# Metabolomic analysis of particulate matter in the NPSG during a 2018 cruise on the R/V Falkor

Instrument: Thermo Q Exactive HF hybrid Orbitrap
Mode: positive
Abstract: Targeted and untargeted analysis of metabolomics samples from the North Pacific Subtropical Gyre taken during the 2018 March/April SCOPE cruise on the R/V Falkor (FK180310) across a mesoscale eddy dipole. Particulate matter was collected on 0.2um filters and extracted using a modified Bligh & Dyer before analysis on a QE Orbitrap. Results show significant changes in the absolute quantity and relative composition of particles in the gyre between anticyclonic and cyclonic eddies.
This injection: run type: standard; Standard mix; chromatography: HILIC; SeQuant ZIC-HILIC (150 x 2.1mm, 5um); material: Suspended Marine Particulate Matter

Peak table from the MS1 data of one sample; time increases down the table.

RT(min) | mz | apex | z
20.16 | 112.087 | 3.9e4 | -
20.16 | 146.081 | 3.3e4 | -
20.16 | 136.087 | 2.8e4 | -
20.19 | 136.996 | 3.3e4 | -
20.19 | 118.986 | 2.7e4 | -
20.20 | 121.973 | 5.9e4 | -
20.20 | 122.970 | 5.4e4 | -
20.20 | 136.076 | 3.7e4 | -
20.20 | 305.957 | 2.7e4 | -
20.23 | 392.228 | 3.7e4 | -
20.23 | 172.153 | 3.3e4 | -
20.23 | 85.051 | 2.9e4 | -
20.25 | 179.964 | 3.6e4 | -
20.25 | 286.925 | 3.5e4 | -
20.25 | 218.003 | 2.6e4 | -
20.26 | 172.097 | 2.8e4 | -
20.28 | 303.926 | 4.7e4 | -
20.28 | 145.934 | 3.1e4 | -
20.28 | 139.087 | 2.7e4 | -
20.29 | 64.016 | 7.8e4 | -
20.29 | 276.181 | 3.5e4 | -
20.29 | 269.138 | 3.1e4 | -
20.31 | 105.066 | 3.4e4 | -
20.31 | 220.990 | 3.2e4 | -
20.31 | 307.956 | 3.0e4 | -
20.32 | 95.049 | 1.1e5 | -
20.32 | 187.945 | 4.0e4 | -
20.34 | 153.127 | 3.4e4 | -
20.34 | 219.047 | 3.0e4 | -
20.34 | 143.154 | 2.8e4 | -
20.34 | 121.065 | 2.6e4 | -
20.36 | 123.112 | 3.5e4 | -
20.39 | 253.965 | 4.9e4 | -
20.39 | 245.969 | 3.6e4 | -
20.39 | 210.058 | 3.0e4 | -
20.39 | 84.064 | 2.9e4 | -
20.39 | 301.164 | 2.7e4 | -
20.42 | 146.081 | 2.8e4 | -
20.43 | 157.122 | 2.9e4 | -
20.43 | 181.994 | 2.7e4 | -
20.43 | 163.112 | 2.7e4 | -
20.43 | 92.071 | 2.6e4 | -
20.45 | 122.970 | 4.3e4 | -
20.46 | 364.233 | 3.3e4 | -
20.46 | 145.934 | 2.7e4 | -
20.46 | 83.086 | 2.7e4 | -
20.48 | 95.050 | 1.1e5 | -
20.49 | 178.123 | 2.9e4 | -
20.51 | 414.980 | 2.7e4 | -
20.51 | 165.113 | 2.6e4 | -
20.53 | 243.207 | 2.7e4 | -
20.53 | 139.087 | 2.6e4 | -
20.56 | 304.960 | 3.3e4 | -
20.56 | 179.143 | 2.8e4 | -
20.56 | 137.060 | 2.8e4 | -
20.57 | 223.021 | 2.9e4 | -
20.57 | 290.196 | 2.9e4 | -
20.59 | 119.126 | 3.1e4 | -
20.59 | 245.969 | 2.9e4 | -
20.59 | 141.139 | 2.8e4 | -
20.60 | 122.970 | 4.2e4 | -
20.60 | 270.279 | 3.4e4 | -
20.60 | 241.155 | 3.0e4 | -
20.60 | 523.895 | 2.8e4 | -
20.60 | 177.091 | 2.7e4 | -
20.62 | 167.071 | 3.4e4 | -
20.62 | 350.217 | 3.1e4 | -
20.62 | 305.956 | 2.9e4 | -
20.62 | 216.096 | 2.7e4 | -
20.63 | 264.144 | 4.1e4 | -
20.63 | 271.154 | 2.6e4 | -
20.65 | 145.028 | 3.8e4 | -
20.65 | 98.978 | 3.1e4 | -
20.65 | 267.159 | 2.8e4 | -
20.65 | 187.144 | 2.7e4 | -
20.67 | 119.036 | 6.8e4 | -
20.67 | 151.087 | 3.1e4 | -
20.70 | 91.543 | 9.4e4 | -
20.71 | 179.964 | 3.1e4 | -
20.73 | 71.030 | 2.9e4 | -
20.73 | 414.980 | 2.9e4 | -
20.74 | 105.066 | 3.3e4 | -
20.76 | 122.689 | 2.7e4 | -
20.77 | 234.185 | 5.7e4 | -
20.77 | 84.064 | 3.2e4 | -
20.77 | 112.062 | 3.1e4 | -
20.77 | 122.060 | 3.0e4 | -
20.77 | 219.047 | 2.9e4 | -
20.77 | 227.200 | 2.7e4 | -
20.79 | 225.984 | 4.1e4 | -
20.79 | 122.970 | 3.6e4 | -
20.79 | 144.138 | 2.6e4 | -
20.80 | 99.092 | 3.1e4 | -
20.80 | 102.055 | 3.1e4 | -
20.80 | 123.010 | 2.8e4 | -
20.82 | 216.969 | 3.6e4 | -
20.82 | 167.050 | 3.0e4 | -
20.85 | 72.045 | 3.1e4 | -
20.85 | 124.025 | 2.7e4 | -
20.87 | 60.056 | 4.5e4 | -
20.88 | 245.969 | 2.9e4 | -
20.88 | 278.211 | 2.9e4 | -
20.90 | 239.985 | 1.2e5 | -
20.90 | 123.055 | 1.2e5 | -
20.90 | 95.546 | 4.1e4 | -
20.90 | 178.123 | 3.0e4 | -
20.90 | 111.067 | 3.0e4 | -
20.90 | 83.086 | 2.8e4 | -
20.90 | 140.067 | 2.6e4 | -
20.91 | 136.087 | 2.8e4 | -
20.91 | 139.087 | 2.6e4 | -
20.93 | 157.028 | 4.0e4 | -
20.94 | 98.097 | 3.0e4 | -
20.96 | 151.087 | 4.1e4 | -
20.96 | 95.024 | 3.8e4 | -
20.97 | 199.133 | 3.5e4 | -
20.97 | 119.126 | 3.2e4 | -
20.99 | 223.987 | 1.2e5 | -
20.99 | 98.072 | 9.0e4 | -
20.99 | 350.217 | 3.3e4 | -
20.99 | 219.047 | 3.1e4 | -
21.00 | 137.056 | 3.3e4 | -
21.00 | 295.978 | 3.0e4 | -
21.00 | 253.180 | 2.9e4 | -
21.00 | 392.228 | 2.9e4 | -
21.02 | 122.969 | 5.9e4 | -
21.02 | 143.081 | 3.4e4 | -
21.02 | 283.154 | 3.2e4 | -
21.02 | 200.005 | 3.2e4 | -
21.03 | 181.994 | 3.0e4 | -
21.03 | 135.066 | 2.6e4 | -
21.05 | 142.123 | 3.5e4 | -
21.05 | 167.143 | 2.7e4 | -
21.06 | 95.050 | 1.2e5 | -
21.06 | 241.155 | 3.0e4 | -
21.06 | 304.960 | 2.9e4 | -
21.08 | 145.934 | 3.2e4 | -
21.11 | 126.035 | 3.4e4 | -
21.11 | 138.066 | 2.8e4 | -
21.11 | 212.128 | 2.8e4 | -
21.13 | 123.112 | 3.7e4 | -
21.13 | 123.010 | 3.3e4 | -
21.13 | 163.112 | 2.6e4 | -
21.14 | 172.097 | 2.9e4 | -
21.14 | 122.689 | 2.8e4 | -
21.16 | 233.980 | 3.0e4 | -
21.16 | 71.030 | 2.9e4 | -
21.16 | 123.394 | 2.7e4 | -
21.17 | 173.117 | 2.7e4 | -
21.19 | 140.017 | 2.9e4 | -
21.19 | 378.212 | 2.7e4 | -
21.20 | 138.028 | 4.4e4 | -
21.20 | 185.026 | 4.0e4 | -
21.20 | 269.138 | 3.0e4 | -
21.20 | 143.067 | 3.0e4 | -
21.20 | 242.020 | 2.8e4 | -
21.20 | 239.964 | 2.7e4 | -
21.20 | 237.148 | 2.7e4 | -
21.22 | 221.023 | 8.7e4 | -
21.22 | 174.113 | 3.5e4 | -
21.22 | 245.935 | 3.4e4 | -
21.23 | 244.191 | 3.2e4 | -
21.25 | 267.977 | 5.6e4 | -
21.25 | 142.048 | 4.1e4 | -
21.25 | 289.984 | 3.4e4 | -
21.25 | 297.049 | 2.9e4 | -
21.26 | 195.974 | 8.7e4 | -
21.26 | 501.914 | 3.1e4 | -
21.26 | 283.154 | 2.9e4 | -
21.28 | 220.990 | 3.5e4 | -
21.28 | 216.096 | 2.9e4 | -
21.29 | 240.986 | 4.3e4 | -
21.29 | 308.990 | 3.2e4 | -
21.29 | 271.154 | 2.9e4 | -
21.29 | 187.144 | 2.7e4 | -
21.29 | 144.138 | 2.6e4 | -
21.31 | 523.896 | 3.8e4 | -
21.31 | 177.127 | 2.6e4 | -
21.33 | 225.149 | 2.6e4 | -
21.34 | 307.956 | 3.3e4 | -
21.34 | 126.091 | 2.9e4 | -
21.34 | 151.087 | 2.6e4 | -
21.36 | 122.969 | 4.3e4 | -
21.36 | 188.942 | 3.0e4 | -
21.37 | 123.112 | 5.1e4 | -
21.39 | 122.970 | 4.8e4 | -
21.39 | 144.031 | 2.8e4 | -
21.39 | 167.050 | 2.8e4 | -
21.40 | 142.035 | 3.9e4 | -
21.43 | 216.969 | 3.5e4 | -
21.45 | 348.202 | 2.6e4 | -
21.48 | 101.028 | 6.5e4 | -
21.49 | 167.071 | 3.1e4 | -
21.49 | 246.932 | 2.9e4 | -
